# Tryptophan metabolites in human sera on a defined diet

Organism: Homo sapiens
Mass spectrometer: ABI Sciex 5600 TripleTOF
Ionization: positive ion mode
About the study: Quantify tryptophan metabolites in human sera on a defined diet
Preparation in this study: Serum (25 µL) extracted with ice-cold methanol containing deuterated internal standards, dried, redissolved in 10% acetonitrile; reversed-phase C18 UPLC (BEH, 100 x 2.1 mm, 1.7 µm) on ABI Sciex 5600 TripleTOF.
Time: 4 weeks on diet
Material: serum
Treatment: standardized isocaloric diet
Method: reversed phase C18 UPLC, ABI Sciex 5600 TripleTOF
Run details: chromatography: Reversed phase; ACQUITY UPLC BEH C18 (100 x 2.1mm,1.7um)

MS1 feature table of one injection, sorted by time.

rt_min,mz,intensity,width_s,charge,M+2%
1.42,85.107,1.0e2,11,-,-
1.42,105.043,8.1e1,32,-,-
1.42,138.104,5.5e1,16,-,-
1.42,120.091,5.4e1,28,-,-
1.42,177.073,4.6e1,39,-,-
1.42,150.042,4.3e1,32,-,-
1.42,97.110,2.3e1,11,-,-
1.46,306.118,2.1e2,9,-,-
1.46,341.135,2.0e2,46,-,-
1.46,114.065,1.3e2,28,-,-
1.46,216.078,6.7e1,14,-,-
1.50,143.096,2.0e2,9,-,-
1.50,138.065,2.0e2,28,-,-
1.50,235.195,1.9e2,16,-,-
1.50,297.288,1.8e2,14,-,-
1.50,182.083,1.7e2,11,-,-
1.50,131.063,1.7e2,21,-,-
1.50,231.108,1.6e2,16,-,-
1.50,131.129,1.5e2,11,-,-
1.50,135.057,1.5e2,11,-,-
1.50,199.131,1.2e2,14,-,-
1.50,141.082,1.1e2,11,-,-
1.50,168.120,1.1e2,11,-,-
1.50,281.081,1.1e2,23,-,-
1.50,169.141,1.0e2,9,-,-
1.50,188.147,1.0e2,30,-,-
1.50,113.068,1.0e2,18,-,-
1.50,127.159,8.9e1,14,-,-
1.50,180.086,8.5e1,14,-,-
1.50,121.038,8.2e1,7,-,-
1.50,215.225,7.8e1,14,-,-
1.50,146.951,7.7e1,14,-,-
1.50,200.148,7.5e1,18,-,-
1.50,103.047,6.4e1,46,-,-
1.50,187.128,5.8e1,18,-,-
1.50,221.141,5.2e1,23,-,-
1.50,186.131,4.3e1,41,-,-
1.54,55.011,2.6e2,57,-,-
1.54,181.070,1.9e2,11,-,-
1.54,185.112,1.0e2,18,-,-
1.54,135.129,5.5e1,34,-,-
1.54,280.129,5.3e1,11,-,-
1.54,146.073,4.2e1,18,-,-
1.54,56.015,3.5e1,46,-,-
1.54,58.068,3.5e1,21,-,-
1.57,167.122,1.5e2,14,-,-
1.57,188.075,1.2e2,14,-,-
1.57,141.176,9.7e1,9,-,-
1.57,101.031,9.1e1,12,-,-
1.57,112.050,5.7e1,14,-,-
1.57,115.049,4.8e1,28,-,-
1.57,89.066,3.8e1,32,-,-
1.61,269.119,4.8e2,18,-,-
1.61,136.052,2.7e2,14,-,-
1.61,316.175,1.5e2,12,-,-
1.61,229.094,6.5e1,14,-,-
1.61,151.127,5.2e1,48,-,-
1.61,153.107,5.0e1,25,-,-
1.61,149.073,4.9e1,18,-,-
1.61,123.128,4.5e1,34,-,-
1.61,195.087,4.5e1,21,-,-
1.61,84.087,3.9e1,37,-,-
1.65,184.116,1.1e2,23,-,-
1.65,98.068,1.1e2,48,-,-
1.65,358.246,8.7e1,28,-,-
1.65,226.106,8.3e1,14,-,-
1.65,172.150,8.1e1,25,-,-
1.65,171.081,7.6e1,18,-,-
1.65,165.107,6.7e1,44,-,-
1.65,147.043,4.7e1,18,-,-
1.69,97.073,7.9e1,25,-,-
1.69,133.041,5.3e1,32,-,-
1.69,55.057,3.1e1,32,-,-
1.73,262.231,6.7e2,9,-,-
1.73,217.131,3.0e2,16,-,-
1.73,313.182,2.6e2,28,1,-
1.73,149.107,2.5e2,39,-,-
1.73,372.148,2.2e2,14,-,-
1.73,181.114,2.2e2,16,-,-
1.73,147.058,1.9e2,23,-,-
1.73,132.077,1.9e2,28,-,-
1.73,144.079,1.9e2,16,-,-
1.73,169.115,1.8e2,14,-,-
1.73,176.946,1.7e2,11,-,-
1.73,170.099,1.6e2,11,-,-
1.73,126.066,1.6e2,120,-,-
1.73,158.170,1.5e2,14,-,-
1.73,130.098,1.5e2,16,-,-
1.73,90.062,1.5e2,11,-,-
1.73,164.092,1.5e2,16,-,-
1.73,203.995,1.4e2,9,-,-
1.73,159.128,1.2e2,14,-,-
1.73,355.157,1.1e2,14,-,-
1.73,221.209,1.0e2,18,-,-
1.73,218.128,1.0e2,21,-,-
1.73,109.075,9.6e1,23,-,-
1.73,121.112,9.5e1,18,-,-
1.73,125.997,9.0e1,16,-,-
1.73,148.111,8.3e1,18,-,-
1.73,194.138,8.0e1,11,-,-
